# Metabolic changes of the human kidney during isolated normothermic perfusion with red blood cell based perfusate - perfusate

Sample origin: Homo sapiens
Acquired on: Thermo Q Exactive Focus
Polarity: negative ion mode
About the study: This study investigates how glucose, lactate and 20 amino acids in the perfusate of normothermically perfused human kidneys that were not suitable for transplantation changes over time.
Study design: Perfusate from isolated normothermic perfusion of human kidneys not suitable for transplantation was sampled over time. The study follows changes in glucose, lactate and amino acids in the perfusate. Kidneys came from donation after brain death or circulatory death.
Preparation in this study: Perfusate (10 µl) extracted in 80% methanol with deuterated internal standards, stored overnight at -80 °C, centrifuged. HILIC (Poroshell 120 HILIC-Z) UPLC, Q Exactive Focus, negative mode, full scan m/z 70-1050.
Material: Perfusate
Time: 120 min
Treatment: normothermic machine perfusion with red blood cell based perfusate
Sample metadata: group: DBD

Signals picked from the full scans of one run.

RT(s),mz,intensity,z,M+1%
657,356.927,3.9e4,-,-
657,119.001,3.9e4,-,-
658,159.077,1.9e5,-,-
658,119.069,5.2e4,-,-
659,405.102,1.9e5,-,-
659,316.540,3.9e4,-,-
659,368.984,9.9e4,-,-
659,88.012,3.5e4,-,-
659,122.032,3.3e4,-,-
659,705.111,1.6e5,-,-
659,635.085,1.1e5,-,-
659,634.087,7.4e4,-,-
659,696.009,6.9e4,-,-
659,118.999,4.4e4,-,-
659,433.132,3.9e4,-,-
659,370.979,3.5e4,-,-
659,479.016,3.3e4,-,-
660,351.997,2.7e5,-,-
660,707.110,1.2e5,1,26
660,140.986,4.6e4,-,-
660,173.499,1.2e5,2,28
660,174.994,8.9e4,-,-
660,344.005,7.5e4,-,-
660,151.063,5.4e4,-,-
660,129.038,4.8e4,-,-
660,130.042,4.1e4,-,-
660,138.074,4.6e4,-,-
660,179.073,4.0e4,-,-
661,156.087,1.7e5,-,-
661,174.040,1.6e5,-,-
661,150.059,1.5e5,-,-
661,353.995,1.2e5,-,-
661,444.177,8.6e4,-,-
661,357.287,3.9e4,-,-
661,505.100,3.5e4,1,49
661,125.900,3.4e4,-,-
661,155.078,1.6e5,-,-
661,188.056,1.2e5,-,-
661,202.035,1.0e5,-,-
661,139.080,9.1e4,-,-
661,174.497,7.6e4,-,-
661,159.095,7.0e4,-,-
661,196.885,6.2e4,-,-
661,239.094,4.1e4,-,-
661,75.009,3.3e4,-,-
662,194.927,2.3e5,-,-
662,148.991,1.0e5,-,-
662,112.098,6.6e4,-,-
662,272.826,6.2e4,-,-
662,293.018,6.1e4,-,-
662,272.866,5.6e4,-,-
662,270.868,4.5e4,-,-
662,270.991,3.8e4,-,-
662,356.925,3.7e4,-,-
662,155.081,3.1e4,-,-
662,119.000,5.3e4,-,-
663,274.824,6.0e4,-,-
663,282.961,5.7e4,-,-
663,252.914,4.1e4,-,-
663,132.030,1.4e5,-,-
663,445.968,7.1e4,-,-
663,356.920,3.5e4,-,-
663,305.098,3.3e4,-,-
663,446.965,3.5e4,-,-
664,119.069,5.0e4,-,-
665,444.970,9.5e4,-,-
665,678.037,4.3e4,1,54
665,122.033,3.9e4,-,-
665,338.016,3.5e4,-,-
665,261.073,3.3e4,-,-
665,157.021,2.6e5,-,-
665,174.937,2.2e5,-,-
665,201.025,1.5e5,-,-
665,393.661,6.0e4,-,-
665,335.034,5.4e4,-,-
665,288.083,4.6e4,-,-
665,115.040,1.8e5,-,-
665,411.020,1.1e5,1,22
665,385.047,5.1e4,-,-
666,159.066,9.4e4,-,-
666,643.089,6.9e4,1,35
666,671.162,6.1e4,1,35
666,487.128,6.0e4,-,-
666,677.038,5.1e4,-,-
666,97.959,4.3e4,-,-
666,122.032,3.8e4,-,-
666,98.956,2.4e5,-,-
666,394.164,3.5e4,-,-
666,229.001,3.0e4,-,-
666,91.031,6.8e4,-,-
666,294.091,5.6e4,-,-
666,600.137,5.4e4,-,-
666,387.080,5.2e4,-,-
666,178.963,4.7e4,-,-
666,157.025,4.5e4,-,-
666,98.964,3.8e4,-,-
666,476.083,3.4e4,-,-
667,688.143,5.0e4,-,-
667,140.986,4.8e4,-,-
667,118.942,4.5e4,-,-
